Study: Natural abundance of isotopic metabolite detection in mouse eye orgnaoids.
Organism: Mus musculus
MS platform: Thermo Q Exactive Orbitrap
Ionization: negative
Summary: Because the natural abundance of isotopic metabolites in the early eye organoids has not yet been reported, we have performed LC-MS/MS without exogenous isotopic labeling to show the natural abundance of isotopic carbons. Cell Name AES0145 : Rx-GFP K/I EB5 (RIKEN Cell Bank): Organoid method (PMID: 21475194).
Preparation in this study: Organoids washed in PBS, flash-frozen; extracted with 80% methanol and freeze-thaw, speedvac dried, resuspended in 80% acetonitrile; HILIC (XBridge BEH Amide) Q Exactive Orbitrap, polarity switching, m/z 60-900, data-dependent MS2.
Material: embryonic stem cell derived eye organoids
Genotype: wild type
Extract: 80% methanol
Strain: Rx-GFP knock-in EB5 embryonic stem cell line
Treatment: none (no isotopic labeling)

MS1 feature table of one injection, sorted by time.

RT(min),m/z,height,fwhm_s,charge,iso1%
7.83,83.025,1.0e5,6,-,-
7.85,130.078,6.2e5,32,-,-
7.85,130.098,5.4e5,27,-,-
7.85,190.043,2.0e5,19,-,-
7.85,159.102,2.0e5,34,-,-
7.85,126.031,1.9e5,26,-,-
7.85,139.051,1.8e5,32,-,-
7.85,100.023,1.8e5,31,-,-
7.85,250.981,1.5e5,16,-,-
7.85,89.202,1.4e5,18,-,-
7.88,223.056,1.1e5,14,-,-
7.91,316.171,6.9e5,11,-,-
7.91,130.071,6.7e5,13,-,-
7.91,128.072,6.4e5,93,-,-
7.91,176.056,5.8e5,11,-,-
7.91,139.015,5.4e5,13,-,-
7.91,283.164,3.9e5,23,-,-
7.91,130.100,3.7e5,31,-,-
7.91,162.023,3.2e5,11,-,-
7.91,343.173,3.0e5,16,-,-
7.91,120.012,2.8e5,23,-,-
7.91,299.138,2.6e5,26,-,-
7.91,129.777,2.4e5,23,-,-
7.91,92.128,2.2e5,11,-,-
7.91,130.167,2.1e5,24,-,-
7.91,133.095,2.1e5,35,-,-
7.91,222.066,1.7e5,16,-,-
7.91,120.057,1.5e5,42,-,-
7.91,118.059,1.3e5,35,-,-
7.93,228.064,7.1e5,26,-,-
7.93,88.937,6.5e5,16,-,-
7.93,129.933,5.6e5,14,-,-
7.93,208.935,3.7e5,14,-,-
7.93,226.075,3.7e5,13,-,-
7.93,199.118,2.5e5,98,-,-
7.93,217.119,2.4e5,14,-,-
7.93,268.122,2.0e5,8,-,-
7.93,107.046,1.2e5,42,-,-
7.93,298.160,1.2e5,16,-,-
7.96,94.926,6.1e5,6,-,-
7.96,126.056,1.9e5,23,-,-
7.96,244.031,1.6e5,10,-,-
7.96,107.054,1.1e5,45,-,-
7.99,132.094,8.9e5,18,-,-
7.99,272.099,8.0e5,21,1,20
7.99,130.097,6.4e5,24,-,-
7.99,282.084,4.7e5,24,-,-
7.99,301.120,4.1e5,11,-,-
7.99,206.002,3.6e5,18,-,-
7.99,258.075,3.3e5,29,-,-
7.99,151.061,3.1e5,31,-,-
7.99,184.020,2.8e5,10,-,-
7.99,187.109,2.7e5,14,-,-
7.99,138.056,2.3e5,39,-,-
7.99,290.055,2.0e5,21,-,-
7.99,361.129,2.0e5,13,-,-
7.99,171.103,1.5e5,55,-,-
7.99,190.037,1.5e5,10,-,-
7.99,260.072,1.1e5,8,-,-
8.01,334.127,6.9e5,11,-,-
8.01,130.105,5.7e5,19,-,-
8.01,258.056,4.7e5,14,-,-
8.01,211.001,4.3e5,10,-,-
8.01,148.037,4.1e5,11,-,-
8.01,130.074,3.9e5,26,-,-
8.01,198.150,3.9e5,35,-,-
8.01,310.151,3.8e5,10,-,-
8.01,217.003,3.8e5,58,-,-
8.01,102.020,3.0e5,14,-,-
8.01,369.134,2.6e5,6,-,-
8.01,157.025,2.2e5,13,-,-
8.01,246.021,2.2e5,18,-,-
8.01,138.020,2.0e5,11,-,-
8.01,156.103,2.0e5,34,-,-
8.01,144.030,1.7e5,6,-,-
8.01,319.077,1.7e5,13,-,-
8.01,207.999,1.7e5,11,-,-
8.01,148.091,1.6e5,19,-,-
8.04,145.098,4.0e5,52,-,-
8.04,326.109,3.3e5,11,-,-
8.04,98.026,3.0e5,63,-,-
8.04,116.062,2.9e5,6,-,-
8.04,173.082,1.2e5,23,-,-
8.07,90.048,4.2e5,39,-,-
8.07,142.069,1.3e5,61,-,-
8.07,88.004,1.1e5,13,-,-
8.09,171.066,3.5e5,14,-,-
8.09,210.038,1.6e5,11,-,-
8.09,115.049,1.2e5,23,-,-
8.09,185.082,9.6e4,21,-,-
8.12,230.047,7.0e5,18,-,-
8.12,187.097,3.1e5,15,-,-
8.12,148.049,3.1e5,18,-,-
8.12,260.057,1.9e5,19,-,-
8.12,299.068,1.4e5,8,-,-
8.12,186.113,1.2e5,21,-,-
8.12,112.023,7.4e4,11,-,-
8.12,129.019,6.9e4,11,-,-
8.15,185.994,2.2e5,15,-,-
8.15,130.042,1.8e5,40,-,-
8.15,141.066,1.4e5,48,-,-
8.15,187.991,1.1e5,26,-,-
8.15,117.068,9.4e4,13,-,-
8.18,149.043,2.9e5,21,-,-
8.18,157.087,1.0e5,27,-,-
8.18,145.079,1.0e5,15,-,-
8.18,149.065,7.8e4,15,-,-
8.20,100.041,5.2e5,24,-,-
8.20,125.036,4.7e5,106,-,-
8.20,148.052,1.9e5,19,-,-
8.20,351.100,1.8e5,8,-,-
8.20,114.020,1.4e5,40,-,-
8.23,148.039,4.1e5,11,-,-
8.23,150.048,2.4e5,19,-,-
8.23,85.030,1.1e5,27,-,-
8.23,256.236,9.9e4,27,-,-
8.23,151.051,8.6e4,16,-,-
8.23,118.030,8.3e4,10,-,-
8.26,89.034,8.0e5,8,-,-
8.26,105.009,7.0e4,11,-,-
8.28,602.153,1.7e5,6,-,-
8.28,329.118,1.6e5,10,-,-
8.28,586.179,1.4e5,15,-,-
8.31,117.069,7.3e5,8,-,-
8.31,180.074,4.8e5,29,-,-
8.31,322.078,1.5e5,24,-,-
8.31,228.118,1.1e5,14,-,-
8.31,84.046,1.0e5,23,-,-
8.31,221.104,1.0e5,23,-,-
8.31,180.093,8.0e4,8,-,-
8.34,128.039,7.7e5,11,-,-
8.34,180.058,6.4e5,18,-,-
8.34,116.063,3.9e5,34,-,-
8.34,128.042,2.5e5,15,-,-
8.34,180.054,2.1e5,13,-,-
8.36,164.012,6.1e5,8,-,-
8.36,116.064,5.4e5,32,-,-
8.36,257.078,2.8e5,16,-,-
8.36,129.032,2.8e5,14,-,-
8.36,176.093,1.2e5,47,-,-
8.36,253.217,1.1e5,29,-,-
8.36,421.079,1.0e5,11,-,-
8.36,118.969,8.3e4,18,-,-
8.39,89.034,5.6e5,23,-,-
8.39,92.032,3.6e5,60,-,-
8.39,331.091,2.9e5,21,-,-
8.39,107.042,1.5e5,87,-,-
8.39,143.071,1.3e5,24,-,-
8.42,128.040,6.2e5,29,-,-
8.42,302.155,3.5e5,21,-,-
8.42,119.050,2.7e5,31,-,-
8.42,309.109,2.2e5,13,-,-
8.42,379.136,2.1e5,23,-,-
8.42,292.080,1.9e5,19,-,-
8.42,275.108,1.7e5,31,-,-
8.42,270.098,1.4e5,19,-,-
8.42,202.048,1.3e5,13,-,-
8.42,218.022,1.1e5,26,-,-
8.42,245.097,9.2e4,29,-,-
8.44,262.069,8.8e5,32,1,13
8.44,185.076,8.1e5,37,-,-
8.44,338.109,7.6e5,11,-,-
8.44,361.141,7.2e5,19,-,-
8.44,310.114,5.2e5,10,-,-
8.44,163.040,5.1e5,27,-,-
8.44,90.048,4.8e5,14,-,-
8.44,337.044,3.9e5,13,-,-
8.44,181.064,3.6e5,27,-,-
8.44,390.141,3.5e5,14,-,-
8.44,180.321,2.3e5,19,-,-
8.44,226.083,1.5e5,8,-,-
8.44,308.054,1.3e5,24,-,-
8.44,116.138,1.2e5,32,-,-
8.44,297.146,1.0e5,14,-,-
8.44,155.082,9.0e4,35,-,-
8.47,247.040,9.2e5,16,-,-
8.47,209.067,8.2e5,19,-,-
8.47,128.030,6.9e5,11,-,-
8.47,171.066,6.8e5,14,-,-
8.47,220.049,4.1e5,14,-,-
8.47,278.044,4.0e5,32,-,-
8.47,173.057,3.6e5,14,-,-
8.47,220.069,3.1e5,11,-,-
8.47,128.074,3.0e5,29,-,-
8.47,132.030,3.0e5,16,-,-
8.47,187.072,2.9e5,14,-,-
8.47,201.965,2.7e5,6,-,-
8.47,276.055,2.1e5,19,-,-
8.47,179.811,1.5e5,13,-,-
8.47,129.932,1.4e5,23,-,-
8.47,127.884,1.4e5,10,-,-
8.47,180.094,1.4e5,8,-,-
8.47,335.102,1.3e5,21,-,-
8.47,132.066,1.2e5,16,-,-
8.47,159.066,9.9e4,45,-,-
8.47,132.012,9.8e4,13,-,-
8.47,254.106,9.1e4,10,-,-
8.47,184.073,8.6e4,10,-,-
8.47,163.035,8.4e4,8,-,-
8.50,116.066,6.4e5,35,-,-
